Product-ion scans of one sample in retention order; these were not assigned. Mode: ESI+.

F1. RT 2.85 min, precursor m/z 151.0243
# High (> 30 %)
73.047, 81.071, 91.058, 109.101, 136.063, 151.024
# Mid (10–30 %)
93.037, 95.086, 100.939, 105.070, 109.065, 116.967, 117.966, 128.019, 140.983, 147.999

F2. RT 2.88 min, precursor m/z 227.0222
# High (> 30 %)
227.019
# Mid (10–30 %)
210.991
# Low (≤ 10 %)
71.086, 86.097, 87.068, 183.117, 185.928, 203.937

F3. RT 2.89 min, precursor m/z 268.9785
# High (> 30 %)
268.978
# Low (≤ 10 %)
69.071, 82.095, 121.101, 126.081, 224.244, 266.999

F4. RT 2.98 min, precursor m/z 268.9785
# High (> 30 %)
268.978
# Low (≤ 10 %)
50.091, 50.364, 63.316, 77.741, 80.495, 217.667

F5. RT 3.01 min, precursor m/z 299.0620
# High (> 30 %)
299.062
# Mid (10–30 %)
283.030, 285.029
# Low (≤ 10 %)
65.085, 281.051, 297.031

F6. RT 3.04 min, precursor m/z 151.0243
# High (> 30 %)
73.047, 91.057, 109.065, 117.966, 151.024
# Mid (10–30 %)
66.014, 67.055, 105.070, 107.085

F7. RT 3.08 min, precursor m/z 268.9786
# High (> 30 %)
268.978
# Low (≤ 10 %)
57.070, 69.070, 87.113, 89.970, 221.836, 254.218

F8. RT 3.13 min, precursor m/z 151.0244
# High (> 30 %)
73.047, 91.058, 117.966, 151.024
# Mid (10–30 %)
67.055, 87.065, 93.037, 95.086, 105.071, 107.085, 109.065, 109.102, 116.966, 123.081

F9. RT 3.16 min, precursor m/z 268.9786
# High (> 30 %)
268.978
# Low (≤ 10 %)
57.070, 83.086, 134.909, 135.117, 177.103, 220.216, 254.963, 266.999

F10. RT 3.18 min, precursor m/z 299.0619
# High (> 30 %)
299.062
# Mid (10–30 %)
283.030, 285.029
# Low (≤ 10 %)
86.872, 103.046, 268.998

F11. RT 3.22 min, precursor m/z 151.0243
# High (> 30 %)
91.058, 95.086, 151.024
# Mid (10–30 %)
73.047, 81.070, 117.967, 128.019

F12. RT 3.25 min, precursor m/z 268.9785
# High (> 30 %)
268.978
# Low (≤ 10 %)
69.070, 92.995, 224.238, 266.998

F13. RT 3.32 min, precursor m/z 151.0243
# High (> 30 %)
73.047, 91.058, 109.066, 151.025
# Mid (10–30 %)
81.070, 82.056, 95.087, 109.102, 117.966, 123.081

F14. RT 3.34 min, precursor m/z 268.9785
# High (> 30 %)
268.978
# Low (≤ 10 %)
69.070, 83.086, 92.074, 129.021, 220.215

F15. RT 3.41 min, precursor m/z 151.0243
# High (> 30 %)
73.047, 91.058, 95.086, 105.070, 123.080, 128.020, 151.024
# Mid (10–30 %)
81.070, 93.037, 107.086, 109.065, 109.102

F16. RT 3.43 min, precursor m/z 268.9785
# High (> 30 %)
268.978
# Low (≤ 10 %)
81.071, 95.086, 121.013, 142.975, 224.241, 266.998

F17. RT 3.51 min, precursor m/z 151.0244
# High (> 30 %)
91.058, 151.025
# Mid (10–30 %)
73.047, 92.948, 95.086, 105.070, 107.086, 109.065

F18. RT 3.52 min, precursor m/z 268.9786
# High (> 30 %)
268.978
# Low (≤ 10 %)
69.070, 85.058, 177.191, 222.010, 224.245, 266.996

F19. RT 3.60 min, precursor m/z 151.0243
# High (> 30 %)
91.058, 95.086, 151.025
# Mid (10–30 %)
59.923, 66.077, 67.055, 73.048, 81.070, 95.050, 107.086, 117.967, 123.081, 128.020

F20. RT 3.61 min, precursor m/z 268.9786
# High (> 30 %)
268.978
# Low (≤ 10 %)
83.086, 155.188, 220.203, 220.224, 266.997

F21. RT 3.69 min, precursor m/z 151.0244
# High (> 30 %)
91.058, 151.025
# Mid (10–30 %)
73.047, 95.086, 109.066, 109.102, 116.966, 117.966, 129.147, 140.982

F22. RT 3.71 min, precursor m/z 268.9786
# High (> 30 %)
268.978
# Low (≤ 10 %)
69.070, 104.054, 224.231, 224.253

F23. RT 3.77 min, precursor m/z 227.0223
# High (> 30 %)
227.018
# Mid (10–30 %)
86.097, 90.977

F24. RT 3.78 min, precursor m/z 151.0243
# High (> 30 %)
91.058, 151.024
# Mid (10–30 %)
65.967, 67.055, 73.048, 93.071, 95.086, 105.070, 109.065, 109.102, 123.080

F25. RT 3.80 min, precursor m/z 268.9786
# High (> 30 %)
268.978
# Low (≤ 10 %)
68.949, 69.071, 181.152, 187.203, 224.241

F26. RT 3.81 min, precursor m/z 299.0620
# High (> 30 %)
299.062
# Mid (10–30 %)
283.032, 285.030
# Low (≤ 10 %)
138.100, 143.879, 170.046, 231.791, 237.247, 281.053

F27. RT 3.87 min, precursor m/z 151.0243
# High (> 30 %)
151.024
# Mid (10–30 %)
59.899, 67.055, 81.070, 95.086, 109.065, 133.917

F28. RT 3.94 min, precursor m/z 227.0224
# High (> 30 %)
86.097, 90.977, 144.863, 183.116, 185.928, 210.990, 222.828

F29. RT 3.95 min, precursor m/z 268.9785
# High (> 30 %)
268.978
# Low (≤ 10 %)
76.071, 84.961, 224.235

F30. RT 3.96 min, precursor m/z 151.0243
# High (> 30 %)
151.024
# Mid (10–30 %)
67.055, 73.048, 81.071, 91.058, 95.049, 95.086, 105.942, 109.065, 117.967, 123.081, 140.982

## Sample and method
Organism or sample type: Chlorogloeopsis fritschii PCC 6912
Instrument: Q Exactive HF
Sample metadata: setting: shaking flask culture; extract: 80% methanol; material: cell pellet
Title: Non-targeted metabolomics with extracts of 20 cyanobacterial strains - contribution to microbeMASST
